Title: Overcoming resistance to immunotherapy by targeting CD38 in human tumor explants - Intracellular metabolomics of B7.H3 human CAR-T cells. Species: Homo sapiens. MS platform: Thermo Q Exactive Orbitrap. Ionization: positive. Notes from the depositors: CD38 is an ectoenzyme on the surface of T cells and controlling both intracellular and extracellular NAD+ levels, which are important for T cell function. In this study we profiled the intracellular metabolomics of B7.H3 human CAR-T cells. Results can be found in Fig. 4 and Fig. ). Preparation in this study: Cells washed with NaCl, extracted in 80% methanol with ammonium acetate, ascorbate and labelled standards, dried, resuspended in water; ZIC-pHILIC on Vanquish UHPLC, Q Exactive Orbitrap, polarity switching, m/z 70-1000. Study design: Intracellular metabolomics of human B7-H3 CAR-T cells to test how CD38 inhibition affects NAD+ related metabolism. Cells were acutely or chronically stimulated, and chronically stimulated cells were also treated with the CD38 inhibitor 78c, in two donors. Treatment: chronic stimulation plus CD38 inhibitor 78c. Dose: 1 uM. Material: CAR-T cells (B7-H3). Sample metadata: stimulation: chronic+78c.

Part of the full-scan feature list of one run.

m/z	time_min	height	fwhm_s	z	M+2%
840.574	1.62	5.6e5	7	-	-
824.616	1.62	5.3e5	15	-	-
90.066	1.62	5.3e5	12	-	-
778.233	1.62	5.3e5	10	-	-
644.562	1.62	5.2e5	15	-	-
854.570	1.62	4.6e5	12	-	-
742.539	1.62	4.6e5	16	-	-
660.579	1.62	4.6e5	13	-	-
889.580	1.62	3.5e5	10	1	-
88.065	1.62	3.5e5	9	-	-
662.573	1.62	3.5e5	15	-	-
85.398	1.62	3.3e5	7	-	-
79.841	1.62	3.2e5	6	-	-
674.512	1.62	3.1e5	9	-	-
88.064	1.62	2.7e5	10	-	-
744.555	1.64	2.5e6	15	1	-
772.585	1.64	2.4e6	15	1	-
706.539	1.64	2.2e6	16	1	-
776.558	1.64	2.0e6	15	1	-
690.542	1.64	1.7e6	15	1	-
371.102	1.64	1.6e6	12	1	-
184.074	1.64	1.6e6	20	-	-
742.575	1.64	1.5e6	15	1	-
84.509	1.64	1.3e6	16	-	-
800.616	1.64	1.2e6	18	1	-
780.590	1.64	1.2e6	14	1	-
87.400	1.64	1.1e6	15	-	-
730.575	1.64	9.2e5	15	1	-
504.322	1.64	9.1e5	13	-	-
463.131	1.64	8.9e5	13	-	-
84.508	1.64	8.5e5	16	-	-
776.232	1.64	8.1e5	12	-	-
858.600	1.64	8.0e5	12	1	-
798.600	1.64	7.9e5	15	1	-
862.632	1.64	7.6e5	15	1	-
87.398	1.64	7.4e5	16	-	-
702.541	1.64	7.3e5	22	-	-
822.600	1.64	7.1e5	14	1	-
814.563	1.64	7.0e5	14	1	-
740.559	1.64	6.9e5	16	1	-
856.586	1.64	6.4e5	16	1	-
369.352	1.64	6.4e5	44	-	-
84.621	1.64	6.1e5	21	-	-
850.251	1.64	5.9e5	10	1	-
89.842	1.64	5.9e5	15	-	-
903.580	1.64	5.9e5	10	-	-
815.694	1.64	5.8e5	24	-	-
728.559	1.64	5.4e5	23	-	-
664.529	1.64	5.4e5	13	-	-
81.394	1.64	5.2e5	18	-	-
87.511	1.64	5.1e5	14	-	-
190.072	1.64	5.1e5	15	-	-
84.285	1.64	4.9e5	16	-	-
714.543	1.64	4.8e5	13	-	-
731.607	1.64	4.8e5	25	-	-
480.158	1.64	4.8e5	10	-	-
445.121	1.64	4.8e5	7	-	-
740.523	1.64	4.6e5	16	-	-
84.619	1.64	4.2e5	18	-	-
804.590	1.64	4.0e5	6	-	-
89.841	1.64	4.0e5	15	-	-
785.652	1.64	3.8e5	21	-	-
85.174	1.64	3.8e5	12	-	-
87.510	1.64	3.7e5	16	-	-
482.406	1.64	3.6e5	13	-	-
84.284	1.64	3.5e5	13	-	-
842.661	1.64	3.3e5	13	-	-
87.176	1.64	3.3e5	12	-	-
82.956	1.64	3.1e5	12	-	-
548.302	1.64	3.1e5	7	-	-
90.065	1.64	2.8e5	7	-	-
813.685	1.66	2.5e6	29	-	-
774.600	1.66	2.4e6	15	1	-
701.559	1.66	2.3e6	20	1	-
692.559	1.66	1.6e6	16	1	-
756.554	1.66	1.5e6	14	1	-
730.539	1.66	1.4e6	15	1	-
223.064	1.66	1.4e6	14	-	-
389.112	1.66	1.3e6	14	1	-
297.083	1.66	1.2e6	15	-	-
415.342	1.66	9.6e5	16	-	-
792.555	1.66	8.5e5	20	1	-
720.554	1.66	8.4e5	18	1	-
468.390	1.66	7.3e5	15	-	-
424.364	1.66	7.1e5	14	-	-
712.528	1.66	5.9e5	12	-	-
754.537	1.66	5.7e5	14	-	-
556.443	1.66	4.7e5	10	-	-
88.289	1.66	4.3e5	12	-	-
86.952	1.66	4.3e5	15	-	-
824.651	1.66	4.1e5	16	-	-
764.522	1.66	3.5e5	7	-	-
81.393	1.66	3.5e5	16	-	-
789.549	1.66	3.3e5	10	-	-
924.271	1.66	3.2e5	9	-	-
86.950	1.66	3.1e5	9	-	-
89.954	1.66	3.0e5	9	-	-
432.116	1.66	3.0e5	8	-	-
88.288	1.66	2.9e5	9	-	-
78.173	1.66	2.9e5	20	-	-
399.251	1.67	1.9e6	15	-	-
764.559	1.67	1.8e6	14	1	-
450.380	1.67	1.7e6	15	1	-
715.609	1.67	1.1e6	12	-	-
796.584	1.67	9.4e5	15	1	-
718.540	1.67	9.4e5	21	-	-
742.636	1.67	7.6e5	10	-	-
799.640	1.67	6.2e5	20	-	-
723.515	1.67	6.2e5	14	-	-
512.417	1.67	5.4e5	16	-	-
455.335	1.67	5.2e5	21	-	-
380.337	1.67	5.0e5	14	-	-
706.574	1.67	4.9e5	14	-	-
548.348	1.67	4.3e5	13	-	-
806.605	1.67	3.1e5	15	-	-
520.510	1.69	1.4e6	18	-	-
460.294	1.69	9.7e5	12	-	-
313.274	1.69	8.3e5	18	-	-
811.667	1.69	7.2e5	18	-	-
729.592	1.69	4.9e5	18	-	-
433.353	1.69	4.7e5	13	-	-
676.548	1.69	4.6e5	16	-	-
864.646	1.69	4.3e5	14	-	-
331.285	1.69	3.9e5	14	-	-
401.342	1.69	3.4e5	14	-	-
814.688	1.71	1.5e6	21	-	-
685.579	1.71	7.9e5	12	-	-
823.641	1.71	6.5e5	15	-	-
704.522	1.71	6.1e5	16	1	-
648.630	1.71	4.9e5	28	-	-
373.295	1.71	4.3e5	14	-	-
341.305	1.71	4.3e5	15	-	-
336.311	1.71	3.9e5	12	-	-
841.650	1.71	2.9e5	12	-	-
714.606	1.73	2.4e6	12	-	-
405.322	1.73	1.3e6	15	-	-
390.322	1.73	6.5e5	18	-	-
713.609	1.73	6.3e5	13	-	-
416.268	1.73	4.2e5	10	-	-
438.380	1.73	4.2e5	15	-	-
544.366	1.73	3.5e5	14	-	-
505.413	1.73	2.8e5	9	-	-
362.290	1.75	1.3e6	14	1	-
675.544	1.75	1.2e6	21	-	-
770.503	1.75	9.4e5	14	-	-
452.285	1.75	7.7e5	14	-	-
415.183	1.75	6.6e5	14	-	-
78.174	1.75	6.1e5	21	-	-
554.288	1.75	5.2e5	16	-	-
440.213	1.75	4.9e5	17	-	-
798.535	1.75	4.5e5	12	-	-
550.352	1.75	4.3e5	16	-	-
322.201	1.75	3.6e5	6	-	-
458.235	1.77	2.2e6	17	1	-
427.304	1.77	1.5e6	17	1	-
352.161	1.77	1.4e6	12	-	-
208.120	1.77	1.2e6	12	-	-
448.329	1.77	1.0e6	12	-	-
153.077	1.77	1.0e6	12	-	-
355.285	1.77	9.6e5	15	-	-
218.104	1.77	8.9e5	12	-	-
305.175	1.77	7.8e5	15	-	-
530.289	1.77	7.8e5	14	-	-
526.293	1.77	7.7e5	9	-	-
150.066	1.77	7.6e5	24	-	-
521.514	1.77	5.8e5	17	-	-
338.108	1.77	4.1e5	20	-	-
812.675	1.77	2.8e5	7	-	-
135.081	1.79	2.4e6	18	1	-
441.208	1.79	1.8e6	15	1	-
295.118	1.79	1.0e6	14	-	-
397.201	1.79	9.8e5	16	-	-
345.264	1.79	9.8e5	14	-	-
572.336	1.79	8.9e5	18	-	-
329.005	1.79	8.0e5	13	-	-
107.086	1.79	7.1e5	20	-	-
343.154	1.79	6.5e5	15	-	-
457.239	1.79	6.1e5	18	-	-
488.302	1.79	5.0e5	14	-	-
275.113	1.79	3.5e5	7	-	-
437.194	1.81	2.4e6	17	1	-
119.082	1.81	1.4e6	6	-	-
524.373	1.81	1.2e6	18	-	-
327.008	1.81	9.9e5	12	-	-
367.246	1.81	7.1e5	18	-	-
282.142	1.81	6.9e5	13	-	-
518.276	1.81	6.3e5	20	-	-
404.220	1.81	5.3e5	14	-	-
404.301	1.81	4.4e5	9	-	-
299.222	1.81	3.9e5	13	-	-
432.208	1.81	3.7e5	12	-	-
383.219	1.81	2.8e5	14	-	-
179.093	1.83	2.5e6	13	-	-
155.093	1.83	2.0e6	9	-	-
193.109	1.83	2.0e6	13	-	-
337.104	1.83	2.0e6	21	-	-
181.109	1.83	1.9e6	13	-	-
156.077	1.83	1.8e6	13	-	-
217.120	1.83	1.8e6	10	-	-
360.181	1.83	1.7e6	13	1	-
